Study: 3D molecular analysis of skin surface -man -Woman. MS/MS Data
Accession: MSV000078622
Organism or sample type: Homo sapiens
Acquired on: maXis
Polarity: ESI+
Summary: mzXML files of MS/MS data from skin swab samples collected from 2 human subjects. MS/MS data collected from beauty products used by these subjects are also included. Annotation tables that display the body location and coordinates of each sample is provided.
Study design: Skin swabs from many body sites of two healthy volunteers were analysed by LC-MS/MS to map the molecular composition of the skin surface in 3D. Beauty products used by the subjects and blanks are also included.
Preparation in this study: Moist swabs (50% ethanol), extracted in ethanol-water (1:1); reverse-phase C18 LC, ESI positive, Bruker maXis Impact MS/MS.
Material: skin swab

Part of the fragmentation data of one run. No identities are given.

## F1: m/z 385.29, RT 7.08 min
|peak|Mass|Relative intensity|
|---|---|---|
|1|194.93|72|
|2|290.35|60|
|3|301.71|66|
|4|306.10|88|
|5|318.57|88|
|6|323.27|88|
|7|364.03|82|
|8|385.18|75|
|9|385.29|1000|
|10|385.38|60|

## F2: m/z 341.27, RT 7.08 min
|peak|Mass|Relative intensity|
|---|---|---|
|1|105.03|86|
|2|141.58|124|
|3|163.07|171|
|4|233.45|89|
|5|282.30|89|
|6|303.16|100|
|7|303.22|118|
|8|315.18|97|
|9|339.11|201|
|10|341.26|1000|

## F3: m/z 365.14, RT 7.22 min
|peak|Mass|Relative intensity|
|---|---|---|
|1|150.23|79|
|2|167.10|71|
|3|226.96|132|
|4|228.48|95|
|5|285.83|89|
|6|363.16|95|
|7|363.26|71|
|8|364.79|79|
|9|365.14|1000|
|10|365.19|81|

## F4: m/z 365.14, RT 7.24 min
|peak|Mass|Relative intensity|
|---|---|---|
|1|158.97|60|
|2|158.99|69|
|3|197.90|65|
|4|226.95|65|
|5|263.83|65|
|6|264.53|61|
|7|282.24|61|
|8|296.42|63|
|9|365.14|1000|
|10|365.19|122|

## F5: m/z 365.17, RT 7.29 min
|peak|Mass|Relative intensity|
|---|---|---|
|1|172.67|115|
|2|239.61|126|
|3|245.31|95|
|4|289.69|144|
|5|325.62|190|
|6|330.36|92|
|7|340.87|144|
|8|358.71|128|
|9|362.78|95|
|10|365.14|1000|

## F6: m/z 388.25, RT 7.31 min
|peak|Mass|Relative intensity|
|---|---|---|
|1|96.08|407|
|2|109.20|363|
|3|132.99|345|
|4|216.06|354|
|5|248.53|407|
|6|256.73|389|
|7|293.21|389|
|8|319.12|469|
|9|327.16|372|
|10|388.24|1000|

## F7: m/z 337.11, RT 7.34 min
|peak|Mass|Relative intensity|
|---|---|---|
|1|89.18|61|
|2|135.00|75|
|3|135.31|73|
|4|158.97|87|
|5|224.58|58|
|6|265.86|64|
|7|281.76|79|
|8|315.05|75|
|9|335.22|66|
|10|337.10|1000|

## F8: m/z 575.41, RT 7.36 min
|peak|Mass|Relative intensity|
|---|---|---|
|1|121.56|375|
|2|131.04|375|
|3|263.12|317|
|4|264.13|367|
|5|267.16|333|
|6|442.31|325|
|7|474.94|358|
|8|558.26|342|
|9|575.35|317|
|10|575.41|1000|

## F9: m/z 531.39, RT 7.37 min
|peak|Mass|Relative intensity|
|---|---|---|
|1|101.26|270|
|2|226.96|220|
|3|249.13|340|
|4|298.77|199|
|5|355.19|241|
|6|529.27|291|
|7|529.35|284|
|8|531.28|192|
|9|531.32|347|
|10|531.39|1000|

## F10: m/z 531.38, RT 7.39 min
|peak|Mass|Relative intensity|
|---|---|---|
|1|113.14|208|
|2|216.93|246|
|3|291.11|203|
|4|294.30|171|
|5|365.13|230|
|6|405.33|182|
|7|487.17|187|
|8|493.12|177|
|9|509.96|225|
|10|531.39|1000|

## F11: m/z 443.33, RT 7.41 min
|peak|Mass|Relative intensity|
|---|---|---|
|1|184.88|204|
|2|241.87|208|
|3|329.23|106|
|4|346.34|166|
|5|400.07|102|
|6|441.18|157|
|7|441.21|217|
|8|443.19|166|
|9|443.24|98|
|10|443.33|1000|

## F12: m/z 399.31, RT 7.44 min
|peak|Mass|Relative intensity|
|---|---|---|
|1|154.98|230|
|2|263.13|157|
|3|265.01|149|
|4|315.19|187|
|5|327.39|226|
|6|350.92|174|
|7|394.45|153|
|8|399.18|183|
|9|399.25|162|
|10|399.31|1000|

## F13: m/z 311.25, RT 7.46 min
|peak|Mass|Relative intensity|
|---|---|---|
|1|121.04|143|
|2|135.05|114|
|3|165.08|116|
|4|184.89|143|
|5|272.21|132|
|6|281.42|111|
|7|287.88|119|
|8|309.13|208|
|9|311.12|141|
|10|311.25|1000|

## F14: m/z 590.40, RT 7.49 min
|peak|Mass|Relative intensity|
|---|---|---|
|1|184.90|845|
|2|216.92|741|
|3|243.94|793|
|4|320.86|586|
|5|329.21|655|
|6|365.12|534|
|7|392.91|655|
|8|417.27|828|
|9|575.45|621|
|10|588.63|1000|

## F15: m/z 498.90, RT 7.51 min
|peak|Mass|Relative intensity|
|---|---|---|
|1|108.56|504|
|2|226.96|452|
|3|227.96|374|
|4|362.92|1000|
|5|363.93|400|
|6|430.92|583|
|7|434.86|409|
|8|463.37|409|
|9|497.12|374|
|10|498.90|383|

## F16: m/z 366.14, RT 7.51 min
|peak|Mass|Relative intensity|
|---|---|---|
|1|158.09|264|
|2|165.93|144|
|3|231.06|153|
|4|231.28|204|
|5|248.51|292|
|6|296.11|171|
|7|346.14|157|
|8|356.57|185|
|9|361.35|227|
|10|366.13|1000|

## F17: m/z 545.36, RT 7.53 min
|peak|Mass|Relative intensity|
|---|---|---|
|1|135.07|277|
|2|186.12|316|
|3|234.16|245|
|4|235.13|271|
|5|270.98|310|
|6|313.19|277|
|7|499.77|258|
|8|542.65|361|
|9|542.80|252|
|10|545.37|1000|

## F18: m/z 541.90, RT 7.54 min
|peak|Mass|Relative intensity|
|---|---|---|
|1|138.26|961|
|2|223.56|1000|
|3|318.39|647|
|4|323.79|804|
|5|348.29|745|
|6|362.93|745|
|7|386.99|607|
|8|406.95|667|
|9|429.24|667|
|10|472.91|607|

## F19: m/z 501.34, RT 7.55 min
|peak|Mass|Relative intensity|
|---|---|---|
|1|90.98|147|
|2|166.09|132|
|3|214.99|118|
|4|226.96|129|
|5|227.94|138|
|6|264.93|115|
|7|288.60|135|
|8|305.24|144|
|9|320.86|115|
|10|501.34|1000|

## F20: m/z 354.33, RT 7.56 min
|peak|Mass|Relative intensity|
|---|---|---|
|1|82.06|352|
|2|176.56|398|
|3|197.85|344|
|4|258.87|453|
|5|288.92|406|
|6|295.27|305|
|7|315.66|344|
|8|331.30|680|
|9|354.26|344|
|10|354.32|1000|

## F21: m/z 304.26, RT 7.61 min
|peak|Mass|Relative intensity|
|---|---|---|
|1|271.21|101|
|2|287.13|445|
|3|304.13|420|
|4|304.16|302|
|5|304.26|1000|
|6|304.56|244|

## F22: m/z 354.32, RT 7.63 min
|peak|Mass|Relative intensity|
|---|---|---|
|1|196.30|256|
|2|259.30|232|
|3|288.94|212|
|4|295.27|227|
|5|299.13|212|
|6|331.30|443|
|7|331.56|266|
|8|332.29|207|
|9|352.12|207|
|10|354.32|1000|

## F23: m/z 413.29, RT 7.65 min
|peak|Mass|Relative intensity|
|---|---|---|
|1|162.12|112|
|2|280.94|109|
|3|304.26|131|
|4|329.25|156|
|5|380.18|78|
|6|390.54|184|
|7|393.25|84|
|8|413.09|159|
|9|413.20|118|
|10|413.28|1000|

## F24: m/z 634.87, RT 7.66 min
|peak|Mass|Relative intensity|
|---|---|---|
|1|193.09|461|
|2|226.95|1000|
|3|230.92|513|
|4|231.11|513|
|5|302.83|474|
|6|365.13|564|
|7|422.32|461|
|8|432.90|654|
|9|498.90|988|
|10|632.50|436|

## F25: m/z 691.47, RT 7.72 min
|peak|Mass|Relative intensity|
|---|---|---|
|1|161.25|593|
|2|235.01|417|
|3|242.92|406|
|4|297.17|396|
|5|365.13|561|
|6|375.21|517|
|7|622.91|461|
|8|653.84|472|
|9|691.35|406|
|10|691.44|1000|

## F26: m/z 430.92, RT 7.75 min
|peak|Mass|Relative intensity|
|---|---|---|
|1|226.86|478|
|2|226.95|1000|
|3|311.27|336|
|4|320.18|407|
|5|360.32|398|
|6|362.92|363|
|7|382.87|372|
|8|386.07|407|
|9|389.26|389|
|10|429.33|708|

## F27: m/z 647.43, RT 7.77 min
|peak|Mass|Relative intensity|
|---|---|---|
|1|95.56|478|
|2|319.58|348|
|3|337.10|339|
|4|362.91|365|
|5|442.87|278|
|6|443.06|469|
|7|447.83|270|
|8|482.77|261|
|9|515.87|330|
|10|647.43|1000|

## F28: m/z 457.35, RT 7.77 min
|peak|Mass|Relative intensity|
|---|---|---|
|1|151.11|543|
|2|206.89|413|
|3|211.47|304|
|4|248.87|359|
|5|249.19|348|
|6|343.38|272|
|7|375.87|326|
|8|404.53|304|
|9|409.82|489|
|10|457.34|1000|

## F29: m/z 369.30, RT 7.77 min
|peak|Mass|Relative intensity|
|---|---|---|
|1|116.37|110|
|2|140.97|247|
|3|180.02|41|
|4|241.74|41|
|5|273.53|294|
|6|303.22|205|
|7|367.13|308|
|8|367.20|226|
|9|367.30|418|
|10|369.29|1000|

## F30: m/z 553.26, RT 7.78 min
|peak|Mass|Relative intensity|
|---|---|---|
|1|97.59|153|
|2|165.17|153|
|3|213.01|203|
|4|226.95|153|
|5|260.35|220|
|6|415.86|169|
|7|447.44|161|
|8|543.48|153|
|9|550.63|169|
|10|553.26|1000|

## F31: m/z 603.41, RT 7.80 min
|peak|Mass|Relative intensity|
|---|---|---|
|1|120.79|443|
|2|125.95|385|
|3|160.97|279|
|4|245.13|279|
|5|356.04|262|
|6|362.93|262|
|7|398.93|582|
|8|465.23|434|
|9|557.42|254|
|10|603.41|1000|

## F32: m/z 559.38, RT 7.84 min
|peak|Mass|Relative intensity|
|---|---|---|
|1|220.94|165|
|2|226.95|172|
|3|356.54|135|
|4|365.14|155|
|5|372.13|119|
|6|434.89|135|
|7|471.43|142|
|8|559.02|125|
|9|559.38|1000|
|10|559.46|145|

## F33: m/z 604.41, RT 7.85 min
|peak|Mass|Relative intensity|
|---|---|---|
|1|252.87|706|
|2|305.18|1000|
|3|365.13|686|
|4|366.13|667|
|5|374.29|745|
|6|381.28|765|
|7|472.92|667|
|8|557.38|961|
|9|565.11|627|
|10|604.42|765|

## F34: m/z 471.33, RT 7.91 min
|peak|Mass|Relative intensity|
|---|---|---|
|1|128.96|177|
|2|200.96|140|
|3|231.92|134|
|4|270.97|137|
|5|298.46|105|
|6|337.11|128|
|7|367.28|116|
|8|434.45|122|
|9|461.77|148|
|10|471.33|1000|

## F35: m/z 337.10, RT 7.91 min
|peak|Mass|Relative intensity|
|---|---|---|
|1|251.23|105|
|2|284.30|100|
|3|298.17|122|
|4|313.79|77|
|5|321.32|71|
|6|335.17|100|
|7|335.22|60|
|8|337.04|154|
|9|337.11|1000|
|10|337.24|105|

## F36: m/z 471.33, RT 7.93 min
|peak|Mass|Relative intensity|
|---|---|---|
|1|122.09|303|
|2|132.99|402|
|3|199.21|424|
|4|251.04|318|
|5|264.97|242|
|6|316.81|311|
|7|351.69|424|
|8|428.97|295|
|9|470.95|402|
|10|471.33|1000|

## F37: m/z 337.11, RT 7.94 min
|peak|Mass|Relative intensity|
|---|---|---|
|1|97.67|132|
|2|161.13|259|
|3|271.20|178|
|4|279.12|138|
|5|304.34|281|
|6|335.14|247|
|7|335.21|213|
|8|337.11|1000|
|9|337.16|218|
|10|337.19|224|

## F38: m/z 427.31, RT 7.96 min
|peak|Mass|Relative intensity|
|---|---|---|
|1|82.74|276|
|2|89.69|255|
|3|208.95|303|
|4|226.95|269|
|5|311.28|262|
|6|318.96|221|
|7|416.98|228|
|8|425.28|200|
|9|427.30|1000|
|10|427.44|248|

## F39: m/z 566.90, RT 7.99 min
|peak|Mass|Relative intensity|
|---|---|---|
|1|226.95|477|
|2|283.26|409|
|3|430.92|1000|
|4|497.39|489|
|5|498.91|637|
|6|500.28|455|
|7|517.54|409|
|8|534.18|398|
|9|564.66|602|
|10|566.92|546|

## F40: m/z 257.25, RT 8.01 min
|peak|Mass|Relative intensity|
|---|---|---|
|1|87.11|268|
|2|103.07|320|
|3|103.95|283|
|4|145.12|299|
|5|177.16|237|
|6|195.14|222|
|7|232.22|232|
|8|237.18|258|
|9|237.22|232|
|10|257.25|1000|

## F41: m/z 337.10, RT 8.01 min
|peak|Mass|Relative intensity|
|---|---|---|
|1|111.11|387|
|2|202.90|300|
|3|285.22|307|
|4|293.17|393|
|5|296.16|267|
|6|304.30|280|
|7|312.98|380|
|8|335.16|260|
|9|335.19|227|
|10|337.10|1000|

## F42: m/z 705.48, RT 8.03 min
|peak|Mass|Relative intensity|
|---|---|---|
|1|158.97|218|
|2|226.95|436|
|3|362.92|218|
|4|365.14|430|
|5|366.14|224|
|6|430.91|302|
|7|566.88|240|
|8|660.45|257|
|9|674.41|262|
|10|705.47|1000|

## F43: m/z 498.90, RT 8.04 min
|peak|Mass|Relative intensity|
|---|---|---|
|1|158.96|261|
|2|226.95|1000|
|3|349.18|354|
|4|362.93|577|
|5|430.91|408|
|6|492.15|292|
|7|496.30|438|
|8|496.35|277|
|9|497.30|639|
|10|498.88|323|

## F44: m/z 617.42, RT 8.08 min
|peak|Mass|Relative intensity|
|---|---|---|
|1|123.07|195|
|2|143.03|224|
|3|311.93|239|
|4|365.14|210|
|5|507.89|224|
|6|512.74|195|
|7|527.90|200|
|8|588.06|263|
|9|617.42|1000|
|10|617.52|254|

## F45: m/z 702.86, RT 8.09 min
|peak|Mass|Relative intensity|
|---|---|---|
|1|137.67|462|
|2|226.95|1000|
|3|362.93|430|
|4|406.15|398|
|5|430.91|398|
|6|526.98|473|
|7|566.89|613|
|8|580.86|559|
|9|636.89|398|
|10|702.84|419|

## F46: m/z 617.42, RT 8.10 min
|peak|Mass|Relative intensity|
|---|---|---|
|1|158.96|146|
|2|170.11|162|
|3|226.96|204|
|4|278.89|142|
|5|303.13|133|
|6|436.78|133|
|7|573.19|133|
|8|584.40|139|
|9|584.87|188|
|10|617.42|1000|

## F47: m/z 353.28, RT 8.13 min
|peak|Mass|Relative intensity|
|---|---|---|
|1|111.50|574|
|2|157.61|515|
|3|200.87|662|
|4|226.95|515|
|5|313.28|603|
|6|331.31|1000|
|7|351.20|471|
|8|353.07|471|
|9|353.10|632|
|10|353.28|544|

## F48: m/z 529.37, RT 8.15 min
|peak|Mass|Relative intensity|
|---|---|---|
|1|120.98|111|
|2|325.96|163|
|3|333.30|111|
|4|424.89|123|
|5|466.93|111|
|6|496.33|111|
|7|510.01|133|
|8|527.86|126|
|9|529.37|1000|
|10|529.76|142|

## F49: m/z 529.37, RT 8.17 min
|peak|Mass|Relative intensity|
|---|---|---|
|1|179.00|207|
|2|209.90|178|
|3|226.94|174|
|4|320.86|174|
|5|365.14|203|
|6|390.85|207|
|7|459.28|223|
|8|525.84|198|
|9|526.31|194|
|10|529.37|1000|

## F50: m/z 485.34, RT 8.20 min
|peak|Mass|Relative intensity|
|---|---|---|
|1|216.93|164|
|2|308.90|134|
|3|321.30|153|
|4|397.27|119|
|5|438.38|149|
|6|452.81|123|
|7|485.10|175|
|8|485.34|1000|
|9|485.42|116|
|10|485.49|131|

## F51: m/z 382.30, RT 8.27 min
|peak|Mass|Relative intensity|
|---|---|---|
|1|114.76|400|
|2|123.08|600|
|3|225.18|412|
|4|243.93|447|
|5|269.88|470|
|6|294.58|412|
|7|294.94|459|
|8|373.25|459|
|9|382.30|1000|
|10|382.36|294|

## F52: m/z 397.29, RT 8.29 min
|peak|Mass|Relative intensity|
|---|---|---|
|1|181.93|156|
|2|185.12|168|
|3|237.41|151|
|4|240.99|164|
|5|274.61|172|
|6|333.63|235|
|7|337.80|147|
|8|383.80|214|
|9|397.17|198|
|10|397.29|1000|

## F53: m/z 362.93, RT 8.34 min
|peak|Mass|Relative intensity|
|---|---|---|
|1|77.90|352|
|2|109.52|461|
|3|134.14|359|
|4|164.82|492|
|5|194.59|422|
|6|226.95|1000|
|7|252.57|430|
|8|289.07|352|
|9|353.71|352|
|10|361.31|367|

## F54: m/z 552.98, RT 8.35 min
|peak|Mass|Relative intensity|
|---|---|---|
|1|250.17|194|
|2|298.35|230|
|3|327.10|216|
|4|336.82|230|
|5|550.50|288|
|6|550.63|1000|
|7|551.46|245|
|8|552.65|266|
|9|552.79|331|
|10|553.26|216|

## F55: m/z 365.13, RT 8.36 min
|peak|Mass|Relative intensity|
|---|---|---|
|1|116.12|58|
|2|158.97|52|
|3|226.95|161|
|4|239.53|51|
|5|240.38|50|
|6|320.88|57|
|7|359.13|50|
|8|363.35|54|
|9|365.14|1000|
|10|365.19|105|

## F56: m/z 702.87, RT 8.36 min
|peak|Mass|Relative intensity|
|---|---|---|
|1|126.66|350|
|2|208.08|364|
|3|226.95|1000|
|4|365.12|329|
|5|430.91|500|
|6|498.90|443|
|7|566.87|457|
|8|699.52|529|
|9|702.49|336|
|10|702.84|464|

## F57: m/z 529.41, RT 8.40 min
|peak|Mass|Relative intensity|
|---|---|---|
|1|107.97|386|
|2|200.95|395|
|3|226.96|319|
|4|273.25|328|
|5|274.26|311|
|6|483.92|286|
|7|485.89|319|
|8|509.65|428|
|9|529.12|319|
|10|529.38|1000|

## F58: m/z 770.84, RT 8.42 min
|peak|Mass|Relative intensity|
|---|---|---|
|1|226.95|1000|
|2|234.45|449|
|3|362.93|362|
|4|525.35|377|
|5|574.83|384|
|6|596.78|355|
|7|702.84|341|
|8|739.53|355|
|9|750.48|406|
|10|770.85|406|

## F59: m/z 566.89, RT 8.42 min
|peak|Mass|Relative intensity|
|---|---|---|
|1|158.96|318|
|2|226.95|644|
|3|236.37|295|
|4|259.03|402|
|5|322.07|303|
|6|328.34|364|
|7|430.91|1000|
|8|453.24|379|
|9|496.81|303|
|10|566.88|295|

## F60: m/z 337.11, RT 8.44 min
|peak|Mass|Relative intensity|
|---|---|---|
|1|97.84|114|
|2|130.17|167|
|3|258.12|117|
|4|263.93|133|
|5|268.97|108|
|6|321.13|111|
|7|334.31|117|
|8|335.19|128|
|9|335.31|144|
|10|337.10|1000|

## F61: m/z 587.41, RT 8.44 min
|peak|Mass|Relative intensity|
|---|---|---|
|1|92.64|292|
|2|119.28|469|
|3|266.78|301|
|4|281.28|425|
|5|336.20|283|
|6|425.22|248|
|7|448.35|53|
|8|584.53|203|
|9|585.45|248|
|10|587.42|1000|

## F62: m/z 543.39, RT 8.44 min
|peak|Mass|Relative intensity|
|---|---|---|
|1|268.97|229|
|2|273.78|170|
|3|295.05|218|
|4|336.94|218|
|5|364.88|239|
|6|540.86|261|
|7|541.30|229|
|8|541.75|165|
|9|543.29|128|
|10|543.39|1000|

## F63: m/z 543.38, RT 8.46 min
|peak|Mass|Relative intensity|
|---|---|---|
|1|158.96|113|
|2|265.16|95|
|3|404.92|104|
|4|498.50|93|
|5|511.31|100|
|6|524.01|102|
|7|536.67|100|
|8|541.24|115|
|9|541.39|126|
|10|543.39|1000|

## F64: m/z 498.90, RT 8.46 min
|peak|Mass|Relative intensity|
|---|---|---|
|1|137.05|402|
|2|148.63|420|
|3|226.72|464|
|4|226.95|1000|
|5|247.89|393|
|6|273.15|348|
|7|362.93|366|
|8|388.85|438|
|9|430.91|348|
|10|498.82|411|

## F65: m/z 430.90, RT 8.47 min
|peak|Mass|Relative intensity|
|---|---|---|
|1|158.96|235|
|2|226.95|1000|
|3|245.92|196|
|4|294.95|170|
|5|365.13|268|
|6|387.82|235|
|7|428.28|150|
|8|428.37|242|
|9|429.24|196|
|10|431.26|320|

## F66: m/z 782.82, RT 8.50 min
|peak|Mass|Relative intensity|
|---|---|---|
|1|158.96|962|
|2|226.95|792|
|3|242.93|962|
|4|566.89|755|
|5|648.09|773|
|6|648.76|736|
|7|681.38|981|
|8|739.25|812|
|9|759.82|1000|
|10|779.48|830|

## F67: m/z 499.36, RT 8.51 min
|peak|Mass|Relative intensity|
|---|---|---|
|1|158.96|204|
|2|226.95|635|
|3|228.95|219|
|4|326.26|208|
|5|326.86|177|
|6|362.93|400|
|7|382.84|173|
|8|480.33|177|
|9|497.79|177|
|10|499.36|1000|

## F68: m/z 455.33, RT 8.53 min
|peak|Mass|Relative intensity|
|---|---|---|
|1|154.46|104|
|2|177.12|101|
|3|193.20|73|
|4|252.87|90|
|5|279.12|93|
|6|309.20|73|
|7|412.06|73|
|8|432.68|73|
|9|455.17|75|
|10|455.33|1000|

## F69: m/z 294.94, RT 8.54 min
|peak|Mass|Relative intensity|
|---|---|---|
|1|158.96|459|
|2|165.82|353|
|3|225.11|279|
|4|226.95|1000|
|5|227.96|287|
|6|259.96|344|
|7|265.18|410|
|8|293.10|426|
|9|293.24|320|
|10|295.14|402|

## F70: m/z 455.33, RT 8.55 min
|peak|Mass|Relative intensity|
|---|---|---|
|1|201.96|165|
|2|308.29|141|
|3|321.87|123|
|4|338.84|135|
|5|345.28|132|
|6|371.15|123|
|7|423.77|129|
|8|430.30|165|
|9|455.27|126|
|10|455.33|1000|

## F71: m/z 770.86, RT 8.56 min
|peak|Mass|Relative intensity|
|---|---|---|
|1|158.96|430|
|2|226.95|1000|
|3|233.17|348|
|4|465.23|296|
|5|517.10|333|
|6|566.92|296|
|7|701.33|296|
|8|736.82|326|
|9|768.55|348|
|10|770.85|556|

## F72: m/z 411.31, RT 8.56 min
|peak|Mass|Relative intensity|
|---|---|---|
|1|76.29|261|
|2|90.98|183|
|3|122.73|242|
|4|134.02|333|
|5|252.87|294|
|6|280.65|301|
|7|323.17|268|
|8|349.20|294|
|9|411.25|314|
|10|411.30|1000|

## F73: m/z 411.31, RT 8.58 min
|peak|Mass|Relative intensity|
|---|---|---|
|1|151.10|149|
|2|193.08|132|
|3|214.47|146|
|4|272.13|199|
|5|299.63|139|
|6|346.06|152|
|7|380.79|195|
|8|411.10|152|
|9|411.31|1000|
|10|411.36|364|

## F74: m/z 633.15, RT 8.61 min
|peak|Mass|Relative intensity|
|---|---|---|
|1|158.97|291|
|2|226.95|1000|
|3|232.00|310|
|4|362.92|418|
|5|498.90|519|
|6|566.88|285|
|7|566.91|367|
|8|598.89|285|
|9|629.94|342|
|10|633.16|905|

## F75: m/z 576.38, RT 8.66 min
|peak|Mass|Relative intensity|
|---|---|---|
|1|159.97|159|
|2|262.00|201|
|3|263.12|201|
|4|406.86|156|
|5|444.26|163|
|6|547.82|187|
|7|573.40|177|
|8|573.89|314|
|9|574.40|314|
|10|576.38|1000|

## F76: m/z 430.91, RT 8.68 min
|peak|Mass|Relative intensity|
|---|---|---|
|1|157.00|190|
|2|216.84|270|
|3|226.95|1000|
|4|227.95|254|
|5|249.98|201|
|6|362.92|217|
|7|365.13|307|
|8|386.03|206|
|9|409.30|254|
|10|429.40|212|

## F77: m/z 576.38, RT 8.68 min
|peak|Mass|Relative intensity|
|---|---|---|
|1|186.88|533|
|2|281.37|511|
|3|337.14|533|
|4|565.41|707|
|5|565.92|500|
|6|573.89|565|
|7|574.27|511|
|8|574.44|652|
|9|576.32|522|
|10|576.39|1000|

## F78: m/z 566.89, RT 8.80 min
|peak|Mass|Relative intensity|
|---|---|---|
|1|153.00|316|
|2|169.34|412|
|3|226.95|1000|
|4|292.97|324|
|5|294.94|544|
|6|362.92|631|
|7|430.91|938|
|8|498.90|377|
|9|564.40|333|
|10|564.67|351|

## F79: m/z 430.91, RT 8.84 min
|peak|Mass|Relative intensity|
|---|---|---|
|1|88.13|208|
|2|199.91|264|
|3|224.94|222|
|4|226.95|1000|
|5|226.99|198|
|6|306.93|184|
|7|391.28|193|
|8|429.26|208|
|9|429.31|198|
|10|431.26|222|

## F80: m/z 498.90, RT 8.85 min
|peak|Mass|Relative intensity|
|---|---|---|
|1|144.95|344|
|2|158.96|288|
|3|164.64|368|
|4|205.11|319|
|5|226.95|1000|
|6|227.96|374|
|7|228.96|337|
|8|252.87|301|
|9|362.92|393|
|10|497.35|276|

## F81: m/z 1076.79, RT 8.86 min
|peak|Mass|Relative intensity|
|---|---|---|
|1|95.10|439|
|2|273.17|467|
|3|417.04|411|
|4|898.30|477|
|5|1008.85|411|
|6|1031.72|477|
|7|1060.02|439|
|8|1072.78|467|
|9|1073.71|421|
|10|1076.79|1000|

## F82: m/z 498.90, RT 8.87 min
|peak|Mass|Relative intensity|
|---|---|---|
|1|158.96|220|
|2|208.34|159|
|3|226.95|1000|
|4|227.74|201|
|5|294.95|186|
|6|301.69|189|
|7|321.88|151|
|8|362.92|333|
|9|363.92|155|
|10|430.89|151|

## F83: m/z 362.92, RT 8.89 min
|peak|Mass|Relative intensity|
|---|---|---|
|1|128.67|407|
|2|129.75|336|
|3|226.95|1000|
|4|227.95|379|
|5|243.11|400|
|6|246.39|450|
|7|272.21|343|
|8|294.95|536|
|9|344.79|300|
|10|361.24|550|

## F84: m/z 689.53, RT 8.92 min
|peak|Mass|Relative intensity|
|---|---|---|
|1|168.07|214|
|2|181.07|223|
|3|656.41|214|
|4|686.02|427|
|5|686.44|273|
|6|686.99|386|
|7|687.56|241|
|8|687.82|209|
|9|689.45|205|
|10|689.51|1000|

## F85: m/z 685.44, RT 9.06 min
|peak|Mass|Relative intensity|
|---|---|---|
|1|147.96|340|
|2|226.95|564|
|3|252.17|365|
|4|283.25|289|
|5|362.93|244|
|6|531.36|263|
|7|619.53|256|
|8|683.63|244|
|9|685.44|1000|
|10|685.50|256|

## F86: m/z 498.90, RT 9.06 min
|peak|Mass|Relative intensity|
|---|---|---|
|1|195.11|262|
|2|210.18|319|
|3|226.95|1000|
|4|294.93|275|
|5|294.95|256|
|6|297.99|275|
|7|362.91|381|
|8|363.93|288|
|9|365.13|394|
|10|468.78|288|

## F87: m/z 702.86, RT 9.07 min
|peak|Mass|Relative intensity|
|---|---|---|
|1|226.95|1000|
|2|319.88|259|
|3|362.92|202|
|4|365.14|365|
|5|430.92|213|
|6|566.89|415|
|7|634.89|255|
|8|699.52|440|
|9|701.14|202|
|10|702.87|468|

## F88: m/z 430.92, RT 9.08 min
|peak|Mass|Relative intensity|
|---|---|---|
|1|128.96|204|
|2|142.59|160|
|3|158.96|200|
|4|176.90|172|
|5|186.76|164|
|6|209.97|212|
|7|226.95|1000|
|8|255.15|180|
|9|294.94|316|
|10|362.93|552|

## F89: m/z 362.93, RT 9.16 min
|peak|Mass|Relative intensity|
|---|---|---|
|1|158.96|260|
|2|211.44|228|
|3|226.33|181|
|4|226.95|1000|
|5|260.52|173|
|6|303.15|193|
|7|331.17|220|
|8|360.32|287|
|9|361.34|224|
|10|363.17|177|

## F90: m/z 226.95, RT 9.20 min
|peak|Mass|Relative intensity|
|---|---|---|
|1|79.50|188|
|2|87.24|188|
|3|93.75|217|
|4|110.81|179|
|5|143.89|213|
|6|158.97|1000|
|7|224.98|179|
|8|225.15|208|
|9|225.21|192|
|10|227.10|192|

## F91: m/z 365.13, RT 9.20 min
|peak|Mass|Relative intensity|
|---|---|---|
|1|114.04|114|
|2|140.09|106|
|3|158.97|299|
|4|184.95|111|
|5|189.62|129|
|6|205.12|116|
|7|226.95|258|
|8|294.94|109|
|9|329.96|127|
|10|365.14|1000|

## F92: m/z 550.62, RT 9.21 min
|peak|Mass|Relative intensity|
|---|---|---|
|1|109.79|224|
|2|243.23|147|
|3|298.34|229|
|4|299.34|194|
|5|318.93|159|
|6|519.01|194|
|7|547.30|171|
|8|547.33|188|
|9|550.41|165|
|10|550.63|1000|

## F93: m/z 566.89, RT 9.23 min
|peak|Mass|Relative intensity|
|---|---|---|
|1|160.24|260|
|2|184.91|226|
|3|226.95|972|
|4|294.94|490|
|5|362.92|1000|
|6|429.89|269|
|7|430.91|340|
|8|535.39|222|
|9|563.90|255|
|10|563.94|264|

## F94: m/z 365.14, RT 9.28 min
|peak|Mass|Relative intensity|
|---|---|---|
|1|91.99|87|
|2|158.21|88|
|3|158.97|138|
|4|226.95|260|
|5|239.09|83|
|6|244.70|104|
|7|245.76|83|
|8|299.00|87|
|9|362.90|81|
|10|365.14|1000|

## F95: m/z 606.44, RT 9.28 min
|peak|Mass|Relative intensity|
|---|---|---|
|1|124.12|232|
|2|158.96|242|
|3|200.95|232|
|4|226.95|366|
|5|242.92|237|
|6|338.10|273|
|7|473.92|227|
|8|540.88|402|
|9|557.17|217|
|10|606.44|1000|

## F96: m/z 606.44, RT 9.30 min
|peak|Mass|Relative intensity|
|---|---|---|
|1|248.49|399|
|2|263.13|285|
|3|336.93|374|
|4|383.96|304|
|5|566.50|253|
|6|583.38|323|
|7|603.40|392|
|8|603.51|386|
|9|606.38|285|
|10|606.43|1000|

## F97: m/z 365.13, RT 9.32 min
|peak|Mass|Relative intensity|
|---|---|---|
|1|119.63|71|
|2|137.60|60|
|3|224.94|57|
|4|226.95|457|
|5|281.99|69|
|6|295.10|72|
|7|363.15|65|
|8|364.85|62|
|9|365.14|1000|
|10|365.23|57|

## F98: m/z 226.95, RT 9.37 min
|peak|Mass|Relative intensity|
|---|---|---|
|1|115.97|527|
|2|116.06|91|
|3|143.96|500|
|4|144.96|55|
|5|158.96|1000|
|6|159.97|418|
|7|161.96|354|
|8|225.10|155|
|9|226.96|327|

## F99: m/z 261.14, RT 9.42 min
|peak|Mass|Relative intensity|
|---|---|---|
|1|76.84|423|
|2|103.71|454|
|3|134.59|722|
|4|171.12|443|
|5|172.08|402|
|6|188.99|505|
|7|259.03|412|
|8|259.17|454|
|9|261.13|1000|
|10|261.21|392|

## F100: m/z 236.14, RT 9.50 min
|peak|Mass|Relative intensity|
|---|---|---|
|1|212.89|942|
|2|223.87|1000|
|3|227.15|750|
|4|234.08|846|
|5|234.10|981|
|6|236.13|615|

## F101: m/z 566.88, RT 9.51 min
|peak|Mass|Relative intensity|
|---|---|---|
|1|158.96|285|
|2|226.95|771|
|3|362.93|509|
|4|430.92|1000|
|5|431.92|303|
|6|498.90|322|
|7|499.90|195|
|8|544.71|180|
|9|564.93|183|
|10|566.90|453|

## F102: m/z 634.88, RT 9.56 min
|peak|Mass|Relative intensity|
|---|---|---|
|1|107.67|181|
|2|123.23|181|
|3|226.95|1000|
|4|227.99|164|
|5|362.92|610|
|6|430.91|408|
|7|498.90|878|
|8|566.89|258|
|9|617.09|223|
|10|634.88|463|

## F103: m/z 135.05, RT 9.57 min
|peak|Mass|Relative intensity|
|---|---|---|
|1|100.74|569|
|2|120.08|726|
|3|121.09|843|
|4|122.09|1000|
|5|135.07|490|

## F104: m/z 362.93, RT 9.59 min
|peak|Mass|Relative intensity|
|---|---|---|
|1|153.21|97|
|2|158.96|234|
|3|226.95|1000|
|4|227.95|76|
|5|295.94|91|
|6|306.20|76|
|7|351.34|110|
|8|361.15|78|
|9|361.34|118|
|10|363.17|93|

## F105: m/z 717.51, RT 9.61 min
|peak|Mass|Relative intensity|
|---|---|---|
|1|226.95|410|
|2|362.92|723|
|3|430.91|422|
|4|583.87|428|
|5|651.88|440|
|6|702.25|404|
|7|714.10|349|
|8|714.52|494|
|9|715.57|422|
|10|717.51|1000|

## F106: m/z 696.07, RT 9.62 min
|peak|Mass|Relative intensity|
|---|---|---|
|1|226.95|358|
|2|242.92|425|
|3|311.29|620|
|4|509.41|500|
|5|671.47|373|
|6|675.61|336|
|7|693.98|500|
|8|694.40|343|
|9|696.00|1000|
|10|696.04|731|

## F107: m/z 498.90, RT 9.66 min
|peak|Mass|Relative intensity|
|---|---|---|
|1|90.98|169|
|2|153.08|169|
|3|158.96|202|
|4|171.04|166|
|5|226.95|1000|
|6|294.94|134|
|7|295.95|150|
|8|362.93|241|
|9|430.91|173|
|10|496.82|156|

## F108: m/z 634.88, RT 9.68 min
|peak|Mass|Relative intensity|
|---|---|---|
|1|158.96|324|
|2|223.05|179|
|3|226.95|1000|
|4|291.16|179|
|5|362.93|426|
|6|410.03|203|
|7|430.91|436|
|8|498.90|706|
|9|566.89|314|
|10|634.87|226|

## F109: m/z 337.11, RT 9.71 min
|peak|Mass|Relative intensity|
|---|---|---|
|1|82.74|171|
|2|160.10|224|
|3|245.00|155|
|4|270.96|135|
|5|273.08|155|
|6|277.11|212|
|7|282.89|167|
|8|335.18|171|
|9|337.10|1000|
|10|337.20|151|

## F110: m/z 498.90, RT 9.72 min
|peak|Mass|Relative intensity|
|---|---|---|
|1|94.39|155|
|2|131.28|102|
|3|158.97|160|
|4|161.51|110|
|5|196.46|122|
|6|226.95|1000|
|7|252.88|130|
|8|294.93|323|
|9|362.93|152|
|10|362.96|113|

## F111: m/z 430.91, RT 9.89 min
|peak|Mass|Relative intensity|
|---|---|---|
|1|77.92|119|
|2|156.19|87|
|3|197.47|85|
|4|218.13|91|
|5|226.95|1000|
|6|227.96|91|
|7|228.95|79|
|8|294.94|87|
|9|362.93|83|
|10|429.24|97|

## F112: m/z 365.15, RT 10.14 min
|peak|Mass|Relative intensity|
|---|---|---|
|1|136.78|44|
|2|225.83|277|
|3|232.89|146|
|4|318.93|307|
|5|325.23|175|
|6|362.18|241|
|7|363.17|358|
|8|365.14|1000|
